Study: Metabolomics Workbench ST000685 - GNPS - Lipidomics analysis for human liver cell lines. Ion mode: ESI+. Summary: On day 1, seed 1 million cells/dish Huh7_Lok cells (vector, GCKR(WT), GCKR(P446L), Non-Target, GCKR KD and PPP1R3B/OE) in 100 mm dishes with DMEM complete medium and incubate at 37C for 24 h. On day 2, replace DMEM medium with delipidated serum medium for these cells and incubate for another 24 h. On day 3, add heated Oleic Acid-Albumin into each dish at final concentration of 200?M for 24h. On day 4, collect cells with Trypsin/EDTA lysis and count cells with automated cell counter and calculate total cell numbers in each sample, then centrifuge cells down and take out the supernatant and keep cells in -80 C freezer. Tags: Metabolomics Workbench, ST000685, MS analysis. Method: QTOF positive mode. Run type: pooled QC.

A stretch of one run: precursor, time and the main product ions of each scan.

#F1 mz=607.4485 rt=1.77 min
strong (>30%): 607.4478
medium (5-30%): 86.0966 184.0736 536.3727
weak (<5%): 71.0735 104.1062 124.9989 185.0750 198.0892 339.2875 463.2185 495.7451 522.3594 545.3478 547.2957 547.3427 549.3647 577.3322 589.4460 605.5016

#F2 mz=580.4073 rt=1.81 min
strong (>30%): 522.3565
medium (5-30%): 184.0728 504.3438 580.4103
weak (<5%): 104.1074 301.1423 302.1439 520.6961

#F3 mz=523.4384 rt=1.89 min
strong (>30%): 184.0729 505.3509
medium (5-30%): 104.1065 105.1093 124.9990 185.0759 340.2936
weak (<5%): 86.0961 166.0614 258.1085 446.2762 505.4247 521.6881

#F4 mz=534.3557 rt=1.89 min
strong (>30%): 475.2714
medium (5-30%): 104.1070 119.0841 146.9815 184.0728 328.2951 329.2945 474.2693 475.2259 517.2604
weak (<5%): 86.0962 105.1100 185.0740 249.1142 263.1261 397.2089 473.2606 481.3714

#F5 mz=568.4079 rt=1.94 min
strong (>30%): 510.3577
medium (5-30%): 184.0726 492.3459 568.4106
weak (<5%): 104.1064 258.1142 327.2905 509.2655 551.4412

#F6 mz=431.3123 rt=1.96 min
strong (>30%): 431.3137
medium (5-30%): 395.3301 413.3431
weak (<5%): 59.0632 95.0898 131.0843 259.2047 267.2761 287.2696 312.2950 347.3050 371.2152 387.3262 396.3581

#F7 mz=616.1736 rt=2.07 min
strong (>30%): 616.1783
medium (5-30%): 557.1659
weak (<5%): 335.2228 336.2238 337.2354 338.2371 340.2537 433.2946 453.3568 469.3523 475.2652 498.1499 534.3423 543.1451 557.2858 581.4030 614.1947

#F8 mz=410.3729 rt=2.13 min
strong (>30%): 59.0624 393.3342 410.3763
medium (5-30%): 149.0197 309.2086 369.1581 369.2178 374.3140
weak (<5%): 150.9790 375.3242

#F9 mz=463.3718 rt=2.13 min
strong (>30%): 463.3763
medium (5-30%): 88.1112 207.0334 223.0625 281.0514 297.0820 299.0590 345.2115 371.1030 445.3740
weak (<5%): 81.0695 225.0461 265.0206 301.1405 324.9813 342.0207 355.0722 355.0859 427.3630 428.3030 431.3709 445.3906

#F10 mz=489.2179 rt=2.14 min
strong (>30%): 321.0297 377.0919 433.1547 489.2185
medium (5-30%): 147.0196
weak (<5%): 57.0703 117.0104 129.0092 147.1156 165.0301 175.0138 237.1452 241.0613 254.9841 265.1771 369.2201 429.2389 429.3428 445.3331 471.3599 471.4160

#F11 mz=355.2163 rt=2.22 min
strong (>30%): 295.1948 313.2058
medium (5-30%): 355.2180
weak (<5%): 95.0863 245.2249 263.2361 294.2576 331.2191 337.2753

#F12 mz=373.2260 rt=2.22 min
strong (>30%): 283.2655 284.2667
medium (5-30%): 69.0697 93.0685 246.2285 263.2306 264.2397 268.9897 313.2064 332.2806 338.2617 338.2856 356.2889 357.0687
weak (<5%): 95.0848 96.0886 133.1014 137.1316 138.1371 149.1337 295.1908 314.9243

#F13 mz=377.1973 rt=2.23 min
strong (>30%): 295.1938 313.2059 377.1970
medium (5-30%): 336.2193
weak (<5%): 195.1178 256.9665 294.2559 317.1809 331.2134 354.2315 359.2837

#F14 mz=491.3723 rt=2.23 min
strong (>30%): 491.3717
medium (5-30%): 239.1602 323.1075 431.3539 456.3474
weak (<5%): 211.1290 239.1854 267.0459 267.1930 275.1968 275.2171 361.3109 379.1678 403.3584 429.4094 431.2451 435.2269 455.3535 473.3507 473.3759 473.4130 473.4428

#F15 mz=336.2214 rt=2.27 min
strong (>30%): 295.1948 313.2065
medium (5-30%): 331.2151
weak (<5%): 56.9672 207.1773 268.2599 295.2236 319.3044 336.2207

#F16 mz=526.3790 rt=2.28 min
strong (>30%): 184.0722 526.3801
medium (5-30%): 185.0751 186.0766 508.3704
weak (<5%): 86.0967 104.1055 105.1096 124.9992 127.0019 133.0860 199.1315 327.1974

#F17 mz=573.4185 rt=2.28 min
strong (>30%): 573.4169
medium (5-30%): 146.9812 341.3058 426.3336 453.1845 471.1983 513.3240 514.2957 519.4193 537.4307 555.4396
weak (<5%): 261.0406 368.3177 385.3442 439.3573 459.3454 487.2899 513.4282 543.3433 546.3505 555.3369 571.5287

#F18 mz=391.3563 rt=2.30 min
strong (>30%): 149.0228
medium (5-30%): 167.0336 279.1592 391.3582
weak (<5%): 57.0715 71.0862 113.1320 121.0278 261.1494

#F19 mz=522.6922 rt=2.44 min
strong (>30%): 184.0721 504.3459
medium (5-30%): 104.1062 339.2882 403.2145 445.2780 459.2187 460.2284 468.3966 477.2301 487.4196 491.7949 500.8029 501.3036 504.4156 505.4284 506.3619
weak (<5%): 86.0964 124.9988 311.2960 459.4197 492.2959

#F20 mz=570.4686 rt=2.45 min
strong (>30%): 570.4755
medium (5-30%): 215.1277 311.2950
weak (<5%): 467.2361 553.4866

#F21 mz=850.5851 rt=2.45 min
strong (>30%): 546.3552 850.5949
medium (5-30%): 465.2362 487.2804 568.3342
weak (<5%): 104.1076 544.5897 547.3585 747.4796 791.4431

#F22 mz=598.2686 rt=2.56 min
strong (>30%): 525.1821 581.2443
medium (5-30%): 469.1180 598.2697
weak (<5%): 239.0453 320.2273 337.0258 393.0928 580.5021

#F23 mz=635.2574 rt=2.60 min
strong (>30%): 184.0774 355.2167 579.2266 581.2380 633.3610 633.4125 635.2538
medium (5-30%): 163.0810 339.2489 373.2235 525.1768

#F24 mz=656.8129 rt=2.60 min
strong (>30%): 581.2444 637.3082 639.3145 640.3171
medium (5-30%): 525.1817 527.1870 528.1895 582.2474 583.2493 584.2527 638.3104 654.3348 656.8135
weak (<5%): 337.0245 338.0269 393.0860 394.0909 469.1181 471.1226 526.1857 648.2996 648.8013

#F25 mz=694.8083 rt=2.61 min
strong (>30%): 59.0615 581.2435 637.3071 694.8035
medium (5-30%): 525.1798 579.5372 638.3089 656.2834 656.7864 665.2921 665.7863 686.2921 686.7894
weak (<5%): 337.0248 407.2540 469.1173 526.1879 582.2520 637.2618 679.2007 686.8339

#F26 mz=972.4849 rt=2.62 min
strong (>30%): 637.3077 654.3354
medium (5-30%): 581.2449 638.3137 655.3383 972.4888
weak (<5%): 525.1821 582.2480 635.2610

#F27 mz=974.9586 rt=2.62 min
strong (>30%): 637.3089 659.2914 974.9638
medium (5-30%): 581.2452 638.3127 654.3338 660.2951
weak (<5%): 525.1838 582.2471 639.3141 640.3159 655.3364 966.4495 966.9546

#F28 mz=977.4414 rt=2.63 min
strong (>30%): 659.2914 977.4447
medium (5-30%): 660.2960
weak (<5%): 657.1661 659.7911

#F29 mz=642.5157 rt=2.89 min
strong (>30%): 642.5170
medium (5-30%): 361.2338 362.2379 625.4918
weak (<5%): 89.0612 133.0846 177.1112 263.2382 281.2488 299.2580 311.2947 317.2705 415.2559 501.2971 522.3765 560.3751 582.2266 582.2485 582.3494 624.4532 640.3957 640.4871

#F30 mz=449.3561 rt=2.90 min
strong (>30%): 449.3613
medium (5-30%): 59.0620
weak (<5%): 95.0850 121.1016 193.0837 403.3624 413.3928 431.3312 431.3634 431.4118

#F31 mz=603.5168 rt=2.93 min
strong (>30%): 603.5148
medium (5-30%): 323.2767
weak (<5%): 305.2643 321.2595 322.2752 543.3488 543.3770 585.4885 601.5565

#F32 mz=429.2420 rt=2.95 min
strong (>30%): 429.2408
medium (5-30%): 412.3242
weak (<5%): 147.1145 165.0889 309.2741 310.2831 394.3678

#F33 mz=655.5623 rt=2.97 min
strong (>30%): 582.2457 638.3096
medium (5-30%): 526.1837 581.2429 655.5657
weak (<5%): 59.0618 337.0226 337.2329 338.0279 393.0824 444.3470 469.1091 525.1847 617.4680 637.4827

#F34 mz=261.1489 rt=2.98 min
strong (>30%): 98.9752 159.0302
medium (5-30%): 99.9798 116.9825 140.0053 141.0032 158.9937 160.0358 177.0415
weak (<5%): 62.9848 71.9510 159.9965 201.0636 201.1096

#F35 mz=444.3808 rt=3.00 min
strong (>30%): 59.0619 444.3783
medium (5-30%): 311.2928
weak (<5%): 74.0959 139.1104 185.1160 283.2622 297.2430 311.3140 335.2944 381.3685 408.3961

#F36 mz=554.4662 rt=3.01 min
strong (>30%): 355.0710 371.1017 554.4644
medium (5-30%): 133.0858 207.0315 223.0624 225.0440 266.9995 281.0503 285.0109 297.0796 299.0625 327.1994 519.1445 536.4382 537.1492 537.4354
weak (<5%): 147.0702 221.1400 341.0221 429.0885 519.4446

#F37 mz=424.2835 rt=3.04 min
strong (>30%): 237.1485 424.2843
medium (5-30%): 222.1245 265.1456 266.1532 323.2265 341.2427 407.3535 422.2675
weak (<5%): 96.9932 97.0016 125.0233 133.0853 222.0847 225.1452 239.1502 252.1352 266.1778 267.1550 282.1485 407.3235

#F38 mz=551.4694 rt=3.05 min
strong (>30%): 515.4473 533.4620 551.4693
medium (5-30%): 141.0479 147.1139 184.0718 307.2340 401.3427 405.3449 417.3899 487.4559 491.2820 497.4397
weak (<5%): 181.0841 263.2021

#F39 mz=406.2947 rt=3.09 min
strong (>30%): 406.2950
medium (5-30%): 195.1295 248.1647 266.1725 283.2676 324.2290
weak (<5%): 67.0572 69.0703 85.0980 107.0882 151.1456 184.0754 346.2245 365.2541 371.2040

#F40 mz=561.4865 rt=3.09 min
strong (>30%): 561.4862
weak (<5%): 159.1132 175.1462 193.1993 265.2177 279.2324 293.2491 307.2647 309.2023 335.2946 398.2961 405.3755 413.3368 419.3901 437.3830 445.3573 477.3892 502.3055 525.4607 543.4656 543.4862 559.6760

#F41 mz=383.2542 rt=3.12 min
strong (>30%): 323.2253 341.2357 383.2541
medium (5-30%): 301.1408 359.2480
weak (<5%): 98.9765 291.2705 365.3120

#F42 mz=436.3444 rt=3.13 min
strong (>30%): 436.3484
medium (5-30%): 149.0223 279.1560 307.1056 376.2587 391.2842 401.3362 401.3523 418.3682 419.3530
weak (<5%): 113.1386 121.0227 167.0298 195.0628 195.1223 363.1747 375.3308 395.0986 418.3373 419.2320 419.3294 419.3713

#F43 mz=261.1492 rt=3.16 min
strong (>30%): 98.9740 99.9787 140.0010 158.9986 160.0024
medium (5-30%): 141.0011 159.0304 160.0327 177.0468 219.1076 226.1852 243.2157

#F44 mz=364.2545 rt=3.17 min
strong (>30%): 323.2253 329.2949 341.2374 347.3063
medium (5-30%): 71.0864 253.2551 254.2560 255.2577 327.2899 359.2447
weak (<5%): 57.0724 72.0905 84.0906 95.0838 97.1005 149.0216 236.2397 237.2476 273.2688 328.2899 346.3029 347.2438

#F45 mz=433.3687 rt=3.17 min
strong (>30%): 433.3644
medium (5-30%): 299.2509 367.2817 373.2900 415.3568
weak (<5%): 165.0886 166.0921 167.0948 313.2640 313.2890 341.2369 341.2800 351.3044 369.3108 373.1162 397.3456 415.1690 415.3251 416.2567

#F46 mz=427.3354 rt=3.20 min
strong (>30%): 427.3397
medium (5-30%): 307.2474 367.3125
weak (<5%): 82.9451 111.0408 129.0536 175.0438 184.0718 199.0899 323.2249 325.2605 326.2323 343.2662 343.2890 344.2533 367.2603 385.3169 395.3070 409.2779 410.3674

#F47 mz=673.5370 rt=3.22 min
strong (>30%): 329.2430 673.5383
medium (5-30%): 367.2813 389.2639 613.5013
weak (<5%): 613.4067 615.4312 631.5150 671.3869

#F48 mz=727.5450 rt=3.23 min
strong (>30%): 667.5201
medium (5-30%): 309.2109 327.2218 383.2479 443.2682 727.5353
weak (<5%): 323.2271 341.2372 401.2584 607.4998 685.5272

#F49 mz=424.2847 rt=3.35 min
strong (>30%): 237.1483 323.2258 341.2358 424.2828
medium (5-30%): 96.9928 239.1482 266.1524 364.2217 364.2482 378.2762 383.2472 389.2740 407.2690
weak (<5%): 222.1226 237.1687 265.1407 322.1989 323.1887 359.2502 364.2765 383.2898 407.3350

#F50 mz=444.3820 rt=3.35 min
strong (>30%): 59.0618 444.3812
medium (5-30%): 310.2109 311.2914 323.2270 324.2285 342.2419 409.3724
weak (<5%): 88.1127 184.0712 185.1182 191.1792 199.1678 199.1738 309.2051 325.3152 328.2177 391.3625 395.3540 427.3420 427.3550 427.3881

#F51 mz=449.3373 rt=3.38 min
strong (>30%): 59.0625 449.3347
medium (5-30%): 389.2841
weak (<5%): 347.2920

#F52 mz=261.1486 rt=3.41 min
strong (>30%): 98.9745 98.9829 140.0001 158.9969 159.0301 160.0332 200.0504 201.0247
medium (5-30%): 99.9768 128.9530 141.0024 159.9983 177.0425 201.0617

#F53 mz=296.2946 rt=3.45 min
strong (>30%): 149.0231 296.2955
medium (5-30%): 184.0177 205.0862 279.1830
weak (<5%): 59.0530 86.0945 88.0754 121.0265 123.1140 153.1070 164.1075 166.0080 167.0358 222.0882 279.1634

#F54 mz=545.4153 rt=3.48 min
strong (>30%): 545.4182
medium (5-30%): 295.2226 527.4843
weak (<5%): 104.1108 123.1162 233.2265 247.1691 261.2587 265.1795 273.1796 305.2463 310.2860 321.2399 335.2552 413.3864 419.3863 447.4291 485.1705 489.2092 509.4795 510.4111 527.4128

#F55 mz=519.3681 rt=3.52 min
strong (>30%): 519.3665
medium (5-30%): 375.3304 393.3312 475.3732
weak (<5%): 147.1059 159.0665 223.1658 279.2387 301.2078 392.3263 401.3312 442.3261 459.2041 459.3651 460.2572 475.3999 483.3621 487.3724 501.1960 501.3477 501.3998 501.4188

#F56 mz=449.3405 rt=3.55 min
strong (>30%): 59.0618
medium (5-30%): 279.2323 431.3547 431.3860
weak (<5%): 57.0733 74.0948 131.0853 135.1153 137.1351 153.1261 159.1116 163.1103 225.0596 343.0209 361.0281 388.9698 389.2552 403.4009 407.3709 414.3309 426.3299 431.0930

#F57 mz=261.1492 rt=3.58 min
strong (>30%): 98.9752
medium (5-30%): 99.9788 116.9867 130.0803 140.0000 141.0017 158.9974 159.0348 160.0338 178.9593 195.0973 201.0575 242.9718
weak (<5%): 54.9941 57.0708 67.0548 116.9976 149.0250 159.9968 178.0447 220.0542 243.2084

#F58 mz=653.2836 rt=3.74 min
strong (>30%): 653.2863
medium (5-30%): 541.1574 597.2243
weak (<5%): 255.0227 262.9825 329.0974 352.9952 409.0652 413.2718 485.1010 593.3924 597.2897 597.3098 612.4140 621.4440 636.3494 636.4473

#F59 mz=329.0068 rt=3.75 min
strong (>30%): 98.9839 149.0241 174.9905 251.0019 329.0079
medium (5-30%): 121.0275 176.9901 252.9984 255.1194 312.1838 312.3301
weak (<5%): 80.9783 175.0106

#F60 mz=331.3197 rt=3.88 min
strong (>30%): 98.9826 149.0204 150.0268 174.9887 176.9883 313.2669 314.1484 331.3239
medium (5-30%): 57.0735 91.0548 92.0577 98.9906 99.0424 104.1100 176.9970 253.0007 258.2487 313.2881
